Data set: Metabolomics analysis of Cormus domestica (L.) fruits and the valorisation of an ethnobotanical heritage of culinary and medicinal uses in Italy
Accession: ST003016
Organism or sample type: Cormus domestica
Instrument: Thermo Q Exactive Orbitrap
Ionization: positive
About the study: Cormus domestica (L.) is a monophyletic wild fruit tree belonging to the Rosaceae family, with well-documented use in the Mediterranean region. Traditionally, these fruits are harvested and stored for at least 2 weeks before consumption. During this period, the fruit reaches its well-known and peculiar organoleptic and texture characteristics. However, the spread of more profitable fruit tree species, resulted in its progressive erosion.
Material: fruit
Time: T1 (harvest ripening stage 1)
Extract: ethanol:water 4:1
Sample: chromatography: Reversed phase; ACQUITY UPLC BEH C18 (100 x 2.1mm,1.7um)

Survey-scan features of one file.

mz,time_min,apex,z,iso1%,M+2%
861.6567,11.83,2.8e6,-,-,-
149.0230,11.84,1.6e6,-,-,-
677.5682,11.85,2.3e6,1,45,-
657.5056,11.85,1.7e6,-,-,-
862.6600,11.85,1.7e6,-,-,-
645.5421,11.85,1.1e6,1,47,-
738.5481,11.87,1.2e6,1,36,-
703.5838,11.88,1.7e6,1,44,-
689.1576,11.92,9.8e5,1,63,53
684.2023,11.92,2.4e6,1,66,52
410.7614,11.94,5.1e6,2,52,-
872.5378,11.94,3.9e6,1,54,14
740.5218,11.95,9.3e6,1,46,12
762.5037,11.95,6.6e6,1,47,12
784.4856,11.95,1.7e6,1,42,-
141.9584,11.95,1.0e6,-,-,-
389.7380,11.95,4.9e6,2,48,-
149.0069,11.98,1.0e6,-,-,-
939.6006,12.00,9.4e6,1,56,22
313.2734,12.00,1.7e6,-,-,-
959.6569,12.00,1.1e6,1,85,-
207.0285,12.00,9.9e5,-,-,-
578.4411,12.00,9.6e5,-,-,-
592.4566,12.00,7.2e6,1,42,10
585.3546,12.00,4.5e6,1,42,11
620.4880,12.00,3.1e6,1,41,-
305.1384,12.00,2.0e6,1,22,-
193.0129,12.00,1.8e6,-,-,-
478.2864,12.00,1.7e6,2,56,-
225.0391,12.00,1.6e6,-,-,-
337.1642,12.00,1.4e6,1,26,-
705.3554,12.00,1.2e6,1,34,-
341.2158,12.00,1.0e6,2,56,-
637.3680,12.01,6.1e6,1,37,8
631.3507,12.01,1.7e6,1,37,-
337.2731,12.01,1.3e6,-,-,-
617.5132,12.01,1.0e6,-,-,-
801.5479,12.01,6.4e6,1,52,17
1043.7875,12.02,1.2e6,1,80,-
708.5109,12.03,4.5e6,1,49,14
736.5421,12.03,4.2e6,1,54,14
965.6158,12.03,1.3e6,1,50,-
475.4139,12.03,1.3e6,1,28,-
383.2297,12.03,1.2e6,2,57,-
513.3700,12.03,2.8e6,1,34,-
492.4406,12.03,2.6e6,1,33,-
701.4087,12.03,1.9e6,1,44,-
680.4793,12.03,1.5e6,1,38,-
692.4795,12.03,1.1e6,1,51,-
763.5834,12.08,1.7e6,1,55,-
463.4480,12.10,9.8e6,1,31,5
423.4557,12.10,1.0e6,-,-,-
659.5212,12.11,9.9e5,1,47,-
637.4796,12.13,1.4e6,1,47,-
848.5377,12.15,5.6e6,1,50,13
398.7615,12.15,5.3e6,2,45,-
760.4857,12.15,2.2e6,1,44,-
390.7727,12.15,1.0e6,2,36,-
738.5037,12.16,8.7e6,1,43,11
377.7379,12.16,6.0e6,2,43,-
758.2210,12.18,1.4e6,1,66,57
784.5843,12.19,3.7e6,1,48,11
806.5662,12.19,3.0e6,1,43,13
411.7692,12.19,1.2e6,2,62,-
874.5536,12.19,1.2e6,1,65,-
742.5373,12.20,1.3e6,1,55,-
777.5479,12.23,1.5e6,1,48,-
941.6157,12.24,3.4e6,1,57,20
162.9915,12.25,1.1e6,-,-,-
86.0963,12.27,9.7e5,-,-,-
211.0937,12.29,1.0e6,-,-,-
149.0229,12.29,1.4e6,-,-,-
149.0230,12.31,1.7e6,-,-,-
120.1017,12.31,1.0e6,-,-,-
967.6315,12.33,2.0e6,1,66,18
633.5422,12.37,2.8e6,-,-,-
149.0229,12.37,1.6e6,-,-,-
617.5134,12.38,1.2e6,1,49,-
655.4691,12.38,4.4e6,1,57,14
613.4797,12.38,3.1e6,1,45,11
634.5416,12.38,2.8e6,1,46,-
227.9544,12.39,1.1e6,-,-,-
707.4828,12.39,1.0e6,1,40,-
149.0229,12.39,1.6e6,-,-,-
149.0065,12.40,1.1e6,-,-,-
659.5577,12.41,2.0e6,1,47,-
103.1309,12.41,1.4e6,-,-,-
304.2997,12.43,1.3e6,-,-,-
782.5664,12.43,2.1e6,1,54,-
399.7693,12.43,1.3e6,2,46,-
760.5843,12.45,2.7e6,1,40,13
832.2397,12.45,1.1e6,1,85,70
786.6001,12.47,2.6e6,1,49,15
838.6369,12.48,3.7e6,1,46,15
149.0230,12.48,1.7e6,-,-,-
241.1406,12.48,1.2e6,-,-,-
397.3825,12.48,1.1e6,-,-,-
441.2970,12.48,1.5e6,-,-,-
498.9007,12.49,2.1e6,-,-,-
253.1407,12.49,1.7e6,-,-,-
553.4585,12.49,1.7e6,-,-,-
272.9441,12.51,1.2e6,-,-,-
808.5821,12.53,1.6e6,1,46,-
412.7772,12.53,1.2e6,2,28,-
786.6002,12.53,1.6e6,-,-,-
491.4428,12.53,1.0e6,1,41,-
131.1622,12.54,1.4e6,-,-,-
149.0230,12.55,1.6e6,-,-,-
149.0067,12.57,1.1e6,-,-,-
295.1877,12.58,1.0e6,-,-,-
255.1563,12.58,1.6e6,-,-,-
204.9568,12.59,1.7e6,-,-,-
634.8754,12.59,1.0e6,-,-,-
302.1441,12.60,2.3e6,-,-,-
141.9584,12.60,9.9e5,-,-,-
197.0781,12.60,9.7e5,-,-,-
174.0608,12.60,9.9e5,-,-,-
168.9955,12.61,1.6e6,-,-,-
430.9133,12.62,3.2e6,-,-,-
560.5032,12.62,2.0e6,1,42,-
149.0229,12.62,1.6e6,-,-,-
107.0490,12.62,1.2e6,-,-,-
569.4324,12.63,8.4e6,1,41,9
294.9387,12.63,4.1e6,-,-,-
576.5344,12.63,2.9e6,1,48,-
242.2839,12.63,2.0e6,-,-,-
162.9914,12.63,1.3e6,-,-,-
548.5031,12.64,5.2e6,1,39,-
475.4142,12.64,1.6e6,1,41,-
316.2339,12.65,1.1e6,-,-,-
631.4692,12.66,5.3e6,1,39,11
281.0481,12.66,3.5e6,-,-,-
610.5400,12.66,2.9e6,1,41,-
337.2730,12.66,1.2e6,-,-,-
313.2733,12.67,1.6e6,-,-,-
683.4827,12.67,1.4e6,1,41,-
566.8881,12.67,1.4e6,-,-,-
297.1959,12.67,1.3e6,-,-,-
213.1457,12.67,1.8e6,-,-,-
239.1250,12.67,1.6e6,-,-,-
261.1306,12.67,1.3e6,-,-,-
852.6523,12.68,2.2e6,1,48,-
75.0997,12.68,1.4e6,-,-,-
560.8711,12.69,1.3e6,-,-,-
225.1093,12.70,1.7e6,-,-,-
657.4847,12.70,2.9e6,1,34,12
636.5554,12.71,1.2e6,-,-,-
173.0782,12.72,2.4e6,-,-,-
853.7243,12.72,1.5e6,-,-,-
676.5844,12.74,3.7e6,1,41,11
288.9217,12.75,7.8e6,-,-,-
362.9259,12.75,4.1e6,-,-,-
424.8962,12.75,2.7e6,-,-,-
492.8837,12.75,1.6e6,-,-,-
356.9090,12.77,3.1e6,-,-,-
141.9583,12.77,1.1e6,-,-,-
217.1043,12.77,2.1e6,-,-,-
448.8628,12.77,1.3e6,-,-,-
116.1432,12.78,3.7e6,-,-,-
141.9583,12.81,1.4e6,-,-,-
237.1094,12.84,1.1e6,-,-,-
149.0230,12.85,1.5e6,-,-,-
201.1094,12.89,2.8e6,-,-,-
236.0713,12.89,1.7e6,-,-,-
157.0833,12.89,4.8e6,1,6,-
239.1613,12.89,1.6e6,-,-,-
141.0884,12.90,1.2e6,-,-,-
181.0831,12.90,1.0e6,-,-,-
129.0520,12.90,5.8e6,-,-,-
149.0229,12.90,1.9e6,-,-,-
162.9915,12.90,1.2e6,-,-,-
216.9223,12.91,1.1e6,-,-,-
866.6679,12.92,4.5e6,1,56,18
312.8882,12.92,3.6e6,-,-,-
129.0300,12.92,2.1e6,-,-,-
380.8754,12.92,1.3e6,-,-,-
441.8201,12.92,1.1e6,2,64,-
200.1335,12.93,1.2e6,-,-,-
591.4953,12.94,6.9e6,1,38,8
880.7435,12.94,4.6e6,-,-,-
879.7401,12.96,7.9e6,-,-,-
185.1145,12.97,5.1e6,-,-,-
881.7478,12.98,1.7e6,-,-,-
166.0612,12.98,2.2e6,-,-,-
220.9342,12.99,9.0e6,-,-,-
171.0989,12.99,3.7e6,-,-,-
350.8920,13.00,1.6e6,-,-,-
184.9731,13.00,4.6e6,-,-,-
149.0055,13.00,1.8e6,-,-,-
151.0813,13.00,1.6e6,-,-,-
690.5998,13.00,1.1e6,-,-,-
161.0292,13.01,3.4e6,1,14,-
137.0657,13.01,3.4e6,-,-,-
418.8793,13.01,1.1e6,-,-,-
152.9469,13.01,6.0e6,-,-,-
151.0449,13.01,5.5e6,-,-,-
142.0347,13.02,7.0e6,1,14,-
167.0581,13.02,2.9e6,-,-,-
162.9914,13.02,2.6e6,-,-,-
282.9048,13.02,2.1e6,-,-,-
